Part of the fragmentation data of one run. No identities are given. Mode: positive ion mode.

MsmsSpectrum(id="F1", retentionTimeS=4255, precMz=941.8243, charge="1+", mz_values=[640.760, 829.893, 881.134, 882.129, 883.304, 884.206, 885.279, 886.112, 898.562, 906.161, 910.152, 923.277, 924.216, 925.213], intensity_values=[6, 6, 7, 10, 5, 6, 5, 53, 5, 7, 5, 45, 100, 26])

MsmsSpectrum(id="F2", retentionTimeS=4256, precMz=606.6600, mz_values=[91.009, 104.977, 107.927, 123.162, 373.299, 396.141, 522.336, 606.652], intensity_values=[4, 4, 4, 5, 5, 5, 6, 100])

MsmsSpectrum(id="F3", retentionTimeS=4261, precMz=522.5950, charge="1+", mz_values=[478.780, 504.720], intensity_values=[11, 100])

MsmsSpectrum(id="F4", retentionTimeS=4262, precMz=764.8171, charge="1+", mz_values=[608.990, 662.893, 689.376, 690.022, 704.153, 707.010, 709.873, 711.969, 729.062, 729.981, 746.047, 747.002, 748.000, 748.984], intensity_values=[6, 4, 6, 5, 4, 4, 4, 12, 7, 53, 7, 60, 100, 3])

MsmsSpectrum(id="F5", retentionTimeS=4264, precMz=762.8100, mz_values=[97.101, 111.117, 113.096, 155.118, 159.187, 173.146, 184.073, 185.077, 186.078, 212.236, 240.822, 257.191, 409.692, 744.794], intensity_values=[6, 3, 3, 3, 3, 3, 100, 22, 5, 3, 3, 4, 3, 10])

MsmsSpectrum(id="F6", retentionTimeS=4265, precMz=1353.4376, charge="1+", mz_values=[739.884, 741.013, 742.803, 744.871, 765.982, 767.920, 768.886, 777.005, 793.008, 991.577, 1113.313, 1296.899, 1321.406, 1335.648], intensity_values=[39, 28, 61, 35, 38, 36, 36, 28, 36, 28, 36, 42, 43, 100])

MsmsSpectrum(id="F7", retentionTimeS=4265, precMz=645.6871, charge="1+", mz_values=[421.703, 477.661, 491.752, 505.762, 519.809, 533.760, 547.804, 561.859, 575.711, 587.690, 589.825, 609.863, 627.114, 627.880], intensity_values=[9, 13, 10, 10, 12, 12, 11, 12, 9, 7, 11, 6, 6, 100])

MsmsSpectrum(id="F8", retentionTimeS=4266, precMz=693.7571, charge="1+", mz_values=[111.117, 171.112, 177.915, 179.231, 203.139, 297.190, 300.326, 301.328, 340.345, 356.389, 357.390, 418.500, 589.383, 647.680], intensity_values=[24, 88, 24, 21, 43, 21, 100, 42, 21, 91, 64, 22, 22, 42])

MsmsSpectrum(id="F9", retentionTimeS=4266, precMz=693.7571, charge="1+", mz_values=[386.691, 608.964, 633.769, 635.099, 637.864, 647.022, 647.926, 648.962, 650.921, 658.934, 664.043, 674.980, 675.955, 676.905], intensity_values=[5, 27, 5, 5, 7, 16, 7, 7, 7, 7, 6, 36, 76, 100])

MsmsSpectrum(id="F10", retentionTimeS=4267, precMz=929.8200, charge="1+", mz_values=[93.070, 95.086, 109.100, 121.101, 124.119, 137.132, 397.943, 428.387, 558.063, 602.632, 603.524, 629.537, 645.470, 673.518], intensity_values=[51, 68, 49, 48, 41, 63, 41, 39, 44, 40, 50, 100, 38, 61])

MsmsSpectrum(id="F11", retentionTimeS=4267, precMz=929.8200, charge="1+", mz_values=[602.767, 603.783, 604.745, 605.769, 606.803, 628.774, 629.776, 630.766, 631.761, 894.195, 895.100, 911.237, 912.122, 913.079], intensity_values=[10, 17, 18, 19, 8, 23, 40, 33, 17, 8, 9, 11, 78, 100])

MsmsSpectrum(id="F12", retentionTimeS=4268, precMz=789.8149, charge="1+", mz_values=[184.073, 185.077], intensity_values=[100, 12])

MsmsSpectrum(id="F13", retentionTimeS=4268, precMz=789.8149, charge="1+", mz_values=[184.105, 553.843, 561.790, 754.103, 771.115, 772.037, 773.050], intensity_values=[8, 10, 10, 10, 36, 100, 31])

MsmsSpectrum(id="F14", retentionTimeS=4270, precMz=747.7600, mz_values=[439.735, 463.771, 477.736, 606.891, 631.026, 634.895, 687.874, 688.787, 689.916, 691.772, 712.052, 729.080, 730.048, 731.119], intensity_values=[4, 4, 5, 25, 3, 7, 5, 4, 7, 6, 14, 14, 100, 9])

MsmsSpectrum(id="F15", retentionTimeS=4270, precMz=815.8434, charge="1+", mz_values=[184.103, 559.714, 573.683, 609.878, 756.030, 758.010, 759.911, 772.118, 780.139, 784.041, 797.132, 798.073, 798.917, 799.792], intensity_values=[21, 11, 7, 15, 8, 13, 46, 7, 17, 5, 6, 100, 5, 10])

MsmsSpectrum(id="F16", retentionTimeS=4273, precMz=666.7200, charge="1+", mz_values=[203.146, 311.293, 338.376, 339.381, 352.392, 353.395, 354.395, 356.387, 357.391, 358.395, 576.642, 647.724, 648.726, 661.620], intensity_values=[6, 17, 16, 13, 33, 47, 8, 82, 100, 29, 8, 22, 8, 6])

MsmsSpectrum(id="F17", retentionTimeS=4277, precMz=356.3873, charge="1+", mz_values=[103.134, 176.078, 200.242, 209.164, 254.080, 258.207, 267.193, 268.314, 281.011, 293.678, 298.204, 299.232, 337.282, 340.081], intensity_values=[100, 57, 18, 19, 16, 21, 21, 32, 19, 28, 22, 62, 23, 97])

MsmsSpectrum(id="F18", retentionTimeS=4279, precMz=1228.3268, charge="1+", mz_values=[608.927, 620.998, 622.976, 624.846, 625.745, 639.854, 652.885, 653.877, 666.740, 916.389, 1168.429, 1172.442, 1210.488, 1211.429], intensity_values=[86, 100, 17, 27, 20, 10, 14, 13, 14, 9, 10, 10, 20, 11])

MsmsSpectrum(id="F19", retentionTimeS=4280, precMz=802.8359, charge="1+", mz_values=[482.700, 510.827, 520.758, 538.788, 566.828, 594.969, 610.957, 747.074, 748.779, 769.138, 770.148, 773.007, 787.058, 788.109], intensity_values=[6, 6, 5, 100, 10, 4, 5, 4, 4, 4, 6, 8, 78, 13])

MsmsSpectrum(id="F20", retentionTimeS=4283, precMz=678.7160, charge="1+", mz_values=[103.039, 300.325, 323.330, 324.363, 328.356, 338.377, 340.356, 341.359, 352.394, 354.372, 356.387, 426.393, 648.698, 660.752], intensity_values=[5, 7, 100, 3, 21, 34, 14, 17, 6, 4, 24, 9, 7, 3])

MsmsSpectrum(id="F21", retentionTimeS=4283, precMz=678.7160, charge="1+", mz_values=[370.657, 384.669, 398.680, 482.812, 524.818, 576.997, 618.948, 620.978, 633.028, 646.836, 648.973, 660.117, 661.064, 661.911], intensity_values=[5, 9, 6, 7, 9, 6, 7, 14, 6, 5, 15, 12, 100, 68])

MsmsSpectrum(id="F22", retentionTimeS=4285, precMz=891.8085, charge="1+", mz_values=[535.737, 553.699, 577.737, 591.821, 592.806, 603.864, 604.696, 606.830, 618.766, 619.859, 836.021, 873.284, 874.125, 875.064], intensity_values=[16, 20, 33, 26, 23, 36, 16, 18, 16, 16, 41, 60, 100, 72])

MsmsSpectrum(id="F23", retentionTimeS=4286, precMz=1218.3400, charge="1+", mz_values=[608.668, 609.672, 610.675], intensity_values=[50, 100, 53])

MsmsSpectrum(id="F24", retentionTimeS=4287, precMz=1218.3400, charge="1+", mz_values=[608.931, 609.927, 610.876, 611.556], intensity_values=[52, 100, 51, 4])

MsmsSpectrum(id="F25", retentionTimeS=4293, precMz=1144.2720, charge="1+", mz_values=[582.576, 583.708, 620.649, 639.782, 674.023, 892.977, 938.146, 972.269, 1038.391, 1044.335, 1056.552, 1084.491, 1126.510, 1127.497], intensity_values=[24, 21, 29, 20, 17, 17, 20, 21, 19, 18, 25, 51, 100, 20])

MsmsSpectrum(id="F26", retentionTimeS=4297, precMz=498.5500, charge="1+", mz_values=[108.067, 124.892, 300.326, 301.329, 302.332, 311.346, 312.352, 339.379, 340.384, 368.411, 403.231, 465.734, 480.706, 498.548], intensity_values=[5, 5, 32, 100, 53, 9, 10, 15, 13, 5, 6, 4, 6, 42])

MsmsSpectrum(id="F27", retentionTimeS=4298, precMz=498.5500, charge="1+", mz_values=[303.299, 331.336, 381.690, 409.684, 426.486, 440.485, 442.489, 451.746, 452.848, 462.703, 466.734, 479.764, 480.678, 481.504], intensity_values=[85, 16, 10, 47, 11, 12, 13, 82, 49, 18, 15, 20, 100, 40])

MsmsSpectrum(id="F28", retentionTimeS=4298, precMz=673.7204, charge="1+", mz_values=[151.125, 435.661, 463.731, 477.667, 491.741, 505.671, 519.679, 533.830, 547.758, 561.841, 589.846, 603.845, 655.885, 656.886], intensity_values=[8, 12, 9, 8, 8, 10, 12, 9, 11, 10, 10, 11, 100, 7])

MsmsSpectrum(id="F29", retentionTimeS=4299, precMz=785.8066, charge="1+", mz_values=[281.309, 323.401, 477.722, 505.654, 547.794, 575.875, 687.997, 727.896, 729.006, 730.056, 749.996, 767.195, 768.033, 769.010], intensity_values=[5, 5, 4, 4, 4, 5, 5, 8, 5, 8, 10, 16, 100, 5])

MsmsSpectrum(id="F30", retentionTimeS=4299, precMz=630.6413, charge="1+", mz_values=[248.300, 291.342, 292.346, 339.403, 340.388, 347.397, 349.355, 518.593, 536.869, 538.614, 556.718, 572.830, 574.618, 612.733], intensity_values=[4, 19, 20, 18, 18, 40, 4, 12, 100, 14, 41, 7, 47, 40])

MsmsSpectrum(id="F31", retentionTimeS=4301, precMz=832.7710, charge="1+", mz_values=[93.914, 105.869, 109.101, 145.885, 184.072, 265.163, 299.089, 401.206, 435.075, 500.089, 630.501, 814.867], intensity_values=[27, 26, 43, 27, 68, 24, 29, 27, 26, 30, 25, 100])

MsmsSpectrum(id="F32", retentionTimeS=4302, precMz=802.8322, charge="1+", mz_values=[536.896, 606.887, 608.894, 659.993, 743.109, 745.122, 745.994, 746.971, 767.094, 768.131, 771.140, 773.013, 785.092, 786.045], intensity_values=[10, 7, 23, 11, 5, 9, 6, 67, 5, 15, 18, 4, 100, 30])

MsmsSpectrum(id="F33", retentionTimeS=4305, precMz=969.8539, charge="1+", mz_values=[650.953, 668.921, 896.348, 910.241, 911.245, 912.198, 913.120, 914.162, 924.350, 934.358, 938.313, 951.307, 952.271, 953.269], intensity_values=[7, 12, 5, 18, 6, 8, 4, 8, 6, 11, 5, 43, 100, 11])

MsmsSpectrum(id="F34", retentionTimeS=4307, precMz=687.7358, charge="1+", mz_values=[435.520, 491.685, 505.714, 519.703, 533.710, 547.877, 561.768, 575.892, 589.824, 603.930, 617.929, 631.866, 668.916, 669.923], intensity_values=[11, 12, 14, 11, 12, 12, 13, 10, 9, 11, 9, 12, 11, 100])

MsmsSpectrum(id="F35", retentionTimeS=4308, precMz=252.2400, mz_values=[138.173, 153.164, 155.197, 180.231, 180.913, 195.238], intensity_values=[20, 29, 6, 100, 10, 8])

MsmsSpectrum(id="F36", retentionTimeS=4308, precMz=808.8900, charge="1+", mz_values=[749.043, 749.855, 752.883, 753.952, 756.112, 760.137, 773.151, 774.083, 790.030, 791.098, 792.005], intensity_values=[2, 2, 3, 15, 3, 3, 11, 11, 3, 100, 5])

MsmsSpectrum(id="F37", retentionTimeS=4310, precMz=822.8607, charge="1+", mz_values=[523.743, 549.732, 551.841, 577.753, 681.077, 735.120, 740.183, 758.104, 760.216, 767.067, 770.099, 788.081, 805.061, 806.015], intensity_values=[35, 60, 14, 32, 15, 23, 16, 43, 15, 21, 25, 30, 100, 30])

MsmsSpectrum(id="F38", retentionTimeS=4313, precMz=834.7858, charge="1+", mz_values=[510.734, 535.812, 549.923, 561.757, 563.830, 566.878, 567.881, 577.733, 589.789, 595.040, 799.156, 816.237, 817.117, 818.023], intensity_values=[13, 13, 17, 18, 13, 23, 19, 12, 17, 12, 13, 38, 100, 65])

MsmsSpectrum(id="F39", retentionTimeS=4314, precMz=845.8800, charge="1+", mz_values=[561.789, 576.861, 577.980, 608.945, 609.922, 660.939, 787.999, 789.058, 790.109, 810.141, 811.167, 827.435, 828.167, 829.169], intensity_values=[7, 4, 5, 22, 100, 10, 5, 3, 28, 11, 5, 11, 62, 16])

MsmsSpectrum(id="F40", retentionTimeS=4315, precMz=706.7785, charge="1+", mz_values=[184.155, 646.973, 648.959, 670.949, 671.962, 687.964, 689.053, 689.945, 690.559], intensity_values=[4, 3, 2, 2, 3, 10, 52, 100, 3])

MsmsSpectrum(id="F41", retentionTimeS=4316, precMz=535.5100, mz_values=[97.101, 296.330], intensity_values=[71, 100])

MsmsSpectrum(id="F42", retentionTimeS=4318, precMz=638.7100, mz_values=[324.693, 325.801, 352.730, 353.761, 620.128, 621.223], intensity_values=[9, 10, 9, 12, 100, 3])

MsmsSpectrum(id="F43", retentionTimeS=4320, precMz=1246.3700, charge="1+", mz_values=[296.330, 352.390, 353.395, 608.668, 609.672, 610.676, 619.694, 636.699, 637.703, 638.707], intensity_values=[2, 4, 3, 52, 98, 42, 2, 46, 100, 51])

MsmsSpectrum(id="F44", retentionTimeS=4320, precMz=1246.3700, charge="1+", mz_values=[608.907, 609.897, 610.869, 611.649, 636.936, 637.923, 638.888, 639.535], intensity_values=[50, 96, 42, 3, 56, 100, 52, 3])

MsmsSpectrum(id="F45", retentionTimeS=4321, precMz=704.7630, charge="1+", mz_values=[522.833, 563.785, 576.886, 645.117, 646.917, 648.980, 658.903, 668.999, 670.004, 676.052, 685.925, 686.995, 687.994, 689.959], intensity_values=[4, 5, 5, 4, 8, 3, 5, 8, 12, 5, 20, 97, 100, 6])

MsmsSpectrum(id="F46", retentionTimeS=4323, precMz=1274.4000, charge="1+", mz_values=[619.694, 636.700, 637.704, 638.707], intensity_values=[2, 50, 100, 50])

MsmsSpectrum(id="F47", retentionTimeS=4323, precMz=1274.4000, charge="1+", mz_values=[637.012, 637.963, 638.923, 639.757], intensity_values=[62, 100, 44, 2])

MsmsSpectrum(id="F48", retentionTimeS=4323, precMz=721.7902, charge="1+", mz_values=[157.140, 315.349, 636.970, 664.839, 703.045, 704.026, 704.937, 705.854], intensity_values=[11, 13, 12, 11, 75, 100, 77, 11])

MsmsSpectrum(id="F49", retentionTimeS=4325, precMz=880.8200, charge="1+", mz_values=[551.707, 552.690, 553.665, 577.677, 578.692, 579.714, 580.710, 581.711, 605.760, 606.728, 607.719, 862.130, 863.114, 864.031], intensity_values=[6, 15, 16, 21, 75, 100, 67, 66, 17, 66, 81, 4, 7, 23])

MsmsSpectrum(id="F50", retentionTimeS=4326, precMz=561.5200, mz_values=[123.159, 379.675, 393.670, 417.665, 421.669, 435.675, 463.687, 477.733, 487.834, 491.839, 503.536, 542.737, 543.764, 544.733], intensity_values=[8, 4, 6, 5, 6, 10, 5, 7, 4, 5, 12, 8, 100, 10])

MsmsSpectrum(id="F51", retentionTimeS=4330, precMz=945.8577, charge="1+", mz_values=[606.911, 644.852, 645.903, 660.934, 885.221, 887.169, 888.193, 890.169, 910.291, 911.174, 914.264, 927.246, 928.173, 929.181], intensity_values=[6, 11, 7, 6, 10, 6, 15, 12, 10, 18, 6, 38, 64, 100])

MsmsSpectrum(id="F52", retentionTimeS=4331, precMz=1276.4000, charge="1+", mz_values=[636.699, 637.704, 638.707, 639.710, 640.714, 764.838], intensity_values=[17, 66, 100, 64, 16, 3])

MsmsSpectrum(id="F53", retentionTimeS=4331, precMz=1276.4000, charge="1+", mz_values=[636.925, 637.944, 638.921, 639.916, 640.933], intensity_values=[18, 78, 100, 64, 15])

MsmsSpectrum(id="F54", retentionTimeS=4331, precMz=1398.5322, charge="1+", mz_values=[507.569, 636.700, 637.704, 638.706, 762.841, 763.843, 764.847], intensity_values=[3, 8, 11, 5, 43, 100, 60])

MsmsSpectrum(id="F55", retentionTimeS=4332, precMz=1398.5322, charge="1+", mz_values=[636.922, 637.927, 763.126, 764.085, 765.037], intensity_values=[5, 6, 54, 100, 42])

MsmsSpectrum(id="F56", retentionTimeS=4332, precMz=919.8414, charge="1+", mz_values=[591.786, 592.783, 603.788, 605.679, 606.890, 619.766, 620.859, 632.783, 863.996, 884.468, 885.195, 901.229, 902.210, 903.130], intensity_values=[7, 18, 7, 13, 5, 9, 22, 10, 100, 7, 5, 19, 44, 22])

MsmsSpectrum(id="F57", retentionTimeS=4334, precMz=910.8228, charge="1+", mz_values=[599.738, 600.659, 601.726, 605.745, 606.723, 625.725, 626.727, 627.727, 628.713, 653.782, 654.777, 892.177, 893.192, 894.091], intensity_values=[15, 8, 5, 8, 5, 50, 29, 100, 42, 26, 10, 8, 11, 5])

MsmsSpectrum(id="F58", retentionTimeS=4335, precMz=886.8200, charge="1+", mz_values=[535.778, 563.874, 587.838, 601.765, 602.880, 603.751, 628.816, 629.786, 829.223, 830.169, 831.106, 868.234, 869.227, 870.162], intensity_values=[7, 9, 9, 7, 7, 9, 8, 14, 5, 100, 78, 13, 42, 48])

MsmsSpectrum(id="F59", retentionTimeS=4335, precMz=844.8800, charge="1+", mz_values=[576.879, 588.798, 608.908, 659.897, 660.948, 771.209, 785.184, 788.332, 789.134, 809.193, 810.168, 813.239, 827.185, 828.134], intensity_values=[6, 6, 100, 18, 4, 5, 6, 5, 31, 7, 14, 9, 86, 75])

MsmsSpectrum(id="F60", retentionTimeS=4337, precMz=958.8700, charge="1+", mz_values=[603.754, 604.770, 605.797, 630.796, 631.823, 632.822, 633.825, 657.839, 658.827, 659.825, 660.853, 661.865, 941.170, 942.145], intensity_values=[13, 19, 12, 25, 24, 28, 17, 30, 71, 51, 17, 13, 70, 100])

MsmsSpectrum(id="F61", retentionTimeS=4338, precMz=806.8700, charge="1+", mz_values=[520.772, 539.788, 719.216, 727.988, 731.078, 732.006, 744.150, 746.862, 749.108, 754.100, 772.111, 775.140, 788.995, 790.021], intensity_values=[3, 3, 2, 3, 3, 3, 3, 3, 4, 7, 27, 6, 45, 100])

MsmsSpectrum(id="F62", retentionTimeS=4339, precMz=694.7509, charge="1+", mz_values=[327.337, 520.802, 564.889, 596.882, 606.891, 633.150, 634.319, 634.934, 636.835, 638.861, 648.980, 676.017, 676.946, 677.920], intensity_values=[36, 17, 10, 13, 55, 7, 9, 12, 10, 24, 16, 25, 100, 79])

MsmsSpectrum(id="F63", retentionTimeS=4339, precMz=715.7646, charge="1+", mz_values=[474.668, 475.701, 477.695, 505.682, 519.589, 533.784, 547.732, 561.858, 589.917, 603.961, 631.957, 659.957, 697.075, 697.956], intensity_values=[13, 7, 8, 8, 6, 7, 10, 15, 11, 9, 10, 7, 10, 100])

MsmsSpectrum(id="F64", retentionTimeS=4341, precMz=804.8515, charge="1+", mz_values=[106.914, 153.138, 154.122, 155.118, 170.141, 179.160, 184.073, 300.323, 363.815, 538.590, 569.826, 691.742, 706.650, 786.837], intensity_values=[19, 26, 36, 86, 46, 15, 38, 20, 16, 35, 15, 28, 15, 100])

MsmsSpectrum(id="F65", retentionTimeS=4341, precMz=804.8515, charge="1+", mz_values=[538.816, 691.032, 691.974, 748.998, 752.187, 761.221, 769.208, 770.076, 771.057, 773.086, 775.108, 786.422, 787.196, 788.098], intensity_values=[7, 4, 17, 6, 2, 2, 6, 19, 2, 2, 2, 6, 56, 100])

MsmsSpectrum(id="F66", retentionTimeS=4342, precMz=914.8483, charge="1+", mz_values=[555.800, 629.747, 630.783, 631.879, 632.809, 657.724, 658.818, 855.216, 858.235, 859.114, 879.232, 896.187, 897.205, 898.177], intensity_values=[7, 41, 33, 8, 9, 15, 14, 7, 8, 10, 10, 49, 100, 23])

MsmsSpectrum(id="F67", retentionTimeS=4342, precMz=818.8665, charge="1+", mz_values=[519.742, 547.836, 550.796, 633.906, 706.117, 761.047, 762.991, 772.262, 783.121, 784.097, 789.235, 800.168, 801.091, 802.020], intensity_values=[100, 6, 10, 13, 20, 6, 26, 6, 9, 16, 8, 10, 94, 41])

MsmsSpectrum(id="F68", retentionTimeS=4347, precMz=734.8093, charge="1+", mz_values=[716.033, 717.148, 718.021, 718.670], intensity_values=[3, 23, 100, 2])

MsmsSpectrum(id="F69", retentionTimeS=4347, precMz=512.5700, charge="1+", mz_values=[126.155, 356.388, 357.391, 358.394], intensity_values=[2, 22, 90, 100])

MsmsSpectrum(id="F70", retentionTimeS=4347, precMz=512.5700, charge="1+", mz_values=[341.754, 343.261, 352.712, 359.772, 367.825, 396.888, 400.706, 423.733, 424.763, 442.850, 454.476, 456.704, 494.563, 495.562], intensity_values=[9, 9, 17, 100, 11, 14, 7, 8, 16, 14, 10, 17, 38, 60])

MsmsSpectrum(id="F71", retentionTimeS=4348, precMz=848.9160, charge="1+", mz_values=[548.807, 549.776, 551.786, 575.712, 577.763, 788.936, 790.959, 793.262, 796.120, 813.160, 814.121, 830.284, 831.133, 832.108], intensity_values=[9, 23, 10, 17, 31, 9, 9, 11, 17, 14, 60, 12, 87, 100])

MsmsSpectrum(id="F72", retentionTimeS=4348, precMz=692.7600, mz_values=[510.737, 580.752, 631.981, 636.867, 646.961, 660.954, 674.108, 674.982, 675.915, 676.558], intensity_values=[11, 5, 8, 5, 14, 5, 6, 92, 100, 6])

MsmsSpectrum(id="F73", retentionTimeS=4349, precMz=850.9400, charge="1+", mz_values=[95.085, 97.101, 109.101, 123.116, 125.097, 135.080, 143.106, 312.203, 356.373, 426.425, 577.517, 598.950, 794.670, 832.894], intensity_values=[51, 100, 67, 76, 88, 66, 77, 49, 58, 53, 95, 51, 51, 52])

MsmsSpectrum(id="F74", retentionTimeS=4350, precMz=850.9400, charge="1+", mz_values=[551.761, 577.743, 795.021, 795.927, 802.114, 815.206, 816.154, 832.216, 833.153, 834.101], intensity_values=[6, 11, 4, 5, 2, 12, 12, 6, 100, 8])

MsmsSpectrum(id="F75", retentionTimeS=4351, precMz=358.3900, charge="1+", mz_values=[217.214, 255.236, 323.392, 329.817, 341.205, 342.115], intensity_values=[2, 3, 5, 5, 100, 9])

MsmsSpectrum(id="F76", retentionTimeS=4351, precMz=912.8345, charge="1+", mz_values=[589.809, 603.787, 615.851, 629.725, 655.751, 853.195, 854.178, 855.171, 856.051, 857.024, 871.261, 894.167, 895.176, 896.096], intensity_values=[6, 5, 6, 92, 33, 7, 18, 16, 21, 19, 6, 54, 100, 48])

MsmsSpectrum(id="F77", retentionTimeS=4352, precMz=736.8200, mz_values=[353.796, 536.899, 538.863, 577.035, 578.839, 582.911, 606.921, 676.850, 679.946, 680.966, 701.787, 718.166, 719.026, 719.997], intensity_values=[2, 3, 7, 2, 2, 3, 3, 5, 3, 17, 8, 17, 38, 100])

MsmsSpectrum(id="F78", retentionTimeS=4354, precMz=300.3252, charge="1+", mz_values=[282.531, 283.610], intensity_values=[100, 3])

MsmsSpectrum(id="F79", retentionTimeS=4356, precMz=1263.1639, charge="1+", mz_values=[652.731, 653.800, 680.910, 681.903, 702.858, 1178.388, 1192.503, 1204.505, 1206.743, 1208.365, 1232.880, 1234.325, 1246.605, 1247.400], intensity_values=[51, 73, 70, 42, 22, 20, 18, 18, 22, 25, 24, 22, 100, 36])

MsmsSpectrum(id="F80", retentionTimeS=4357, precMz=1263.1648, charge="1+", mz_values=[392.389, 614.747, 652.736, 678.753, 680.893, 702.844, 1023.113, 1151.424, 1203.563, 1205.539, 1218.988, 1233.256, 1244.623, 1245.583], intensity_values=[16, 15, 100, 27, 47, 21, 24, 15, 33, 41, 26, 31, 29, 63])

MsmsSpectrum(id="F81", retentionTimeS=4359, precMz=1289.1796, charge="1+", mz_values=[637.096, 638.075, 651.969, 653.131, 680.974, 693.039, 700.897, 701.805, 728.746, 1155.384, 1195.407, 1229.491, 1257.689, 1271.586], intensity_values=[17, 37, 50, 34, 21, 16, 54, 22, 30, 20, 21, 33, 30, 100])

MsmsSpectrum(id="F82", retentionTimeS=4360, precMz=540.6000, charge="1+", mz_values=[367.684, 385.655, 386.672, 408.701, 409.715, 410.719, 411.797, 427.796, 450.863, 451.763, 493.739, 521.900, 522.694, 523.480], intensity_values=[68, 34, 29, 24, 100, 42, 26, 23, 23, 66, 24, 24, 74, 67])

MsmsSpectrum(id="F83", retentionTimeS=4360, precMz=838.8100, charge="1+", mz_values=[537.842, 551.703, 565.782, 579.855, 708.136, 717.116, 761.794, 774.062, 780.274, 783.132, 791.896, 807.095, 821.063, 822.206], intensity_values=[12, 14, 24, 7, 4, 4, 19, 4, 8, 8, 28, 7, 100, 16])

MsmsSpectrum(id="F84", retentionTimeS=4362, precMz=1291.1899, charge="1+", mz_values=[641.777, 652.886, 678.985, 680.981, 706.953, 730.976, 1085.440, 1215.501, 1218.584, 1232.605, 1233.534, 1272.787, 1273.731, 1274.942], intensity_values=[18, 98, 26, 58, 33, 31, 18, 24, 21, 23, 36, 23, 100, 20])

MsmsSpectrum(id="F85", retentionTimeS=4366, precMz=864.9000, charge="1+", mz_values=[563.705, 564.765, 565.743, 591.809, 595.393, 596.871, 800.166, 805.109, 812.129, 829.328, 830.143, 846.241, 847.100, 847.981], intensity_values=[16, 24, 12, 22, 13, 13, 17, 13, 15, 12, 25, 27, 100, 32])

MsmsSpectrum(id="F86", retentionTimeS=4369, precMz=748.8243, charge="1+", mz_values=[691.881, 694.165, 731.099, 732.096, 733.044], intensity_values=[7, 8, 80, 100, 93])

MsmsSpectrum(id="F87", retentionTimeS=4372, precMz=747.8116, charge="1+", mz_values=[188.200, 216.232, 240.269, 244.263, 254.284, 268.299, 272.294, 282.314, 296.330, 300.325, 328.357, 356.388, 730.819, 747.815], intensity_values=[5, 14, 10, 30, 8, 27, 82, 14, 29, 100, 8, 28, 16, 23])

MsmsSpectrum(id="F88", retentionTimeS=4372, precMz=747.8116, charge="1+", mz_values=[380.382, 552.853, 564.808, 565.895, 566.941, 607.870, 650.291, 688.997, 690.956, 692.954, 712.958, 714.022, 731.000, 732.020], intensity_values=[3, 3, 5, 5, 7, 4, 3, 6, 3, 3, 4, 3, 100, 88])

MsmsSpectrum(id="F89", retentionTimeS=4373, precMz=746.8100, mz_values=[184.188, 564.893, 566.025, 605.123, 605.898, 646.962, 688.974, 711.027, 712.103, 715.064, 719.083, 728.980, 730.105, 731.035], intensity_values=[8, 100, 3, 4, 24, 3, 3, 8, 9, 3, 3, 64, 74, 4])

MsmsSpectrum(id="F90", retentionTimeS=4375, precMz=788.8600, mz_values=[184.112, 520.765, 552.757, 564.909, 690.963, 731.120, 732.041, 733.028, 746.140, 747.106, 754.050, 770.106, 771.094, 772.065], intensity_values=[12, 7, 10, 10, 30, 13, 7, 9, 8, 8, 23, 34, 100, 52])

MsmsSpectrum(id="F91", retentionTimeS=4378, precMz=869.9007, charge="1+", mz_values=[477.695, 491.659, 782.126, 786.108, 796.081, 799.957, 810.168, 812.088, 814.184, 824.190, 828.079, 834.197, 851.220, 852.174], intensity_values=[4, 4, 4, 4, 4, 6, 6, 10, 7, 5, 4, 13, 7, 100])

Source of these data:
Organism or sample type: Homo sapiens
Mass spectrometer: LTQ Orbitrap Velos
Study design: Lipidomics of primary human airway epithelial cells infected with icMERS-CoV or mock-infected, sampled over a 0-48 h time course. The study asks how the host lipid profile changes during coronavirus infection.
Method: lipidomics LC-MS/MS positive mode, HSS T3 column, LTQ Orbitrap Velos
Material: primary human airway epithelial cells
Treatment: icMERS-CoV infection
Time: 48 h
Data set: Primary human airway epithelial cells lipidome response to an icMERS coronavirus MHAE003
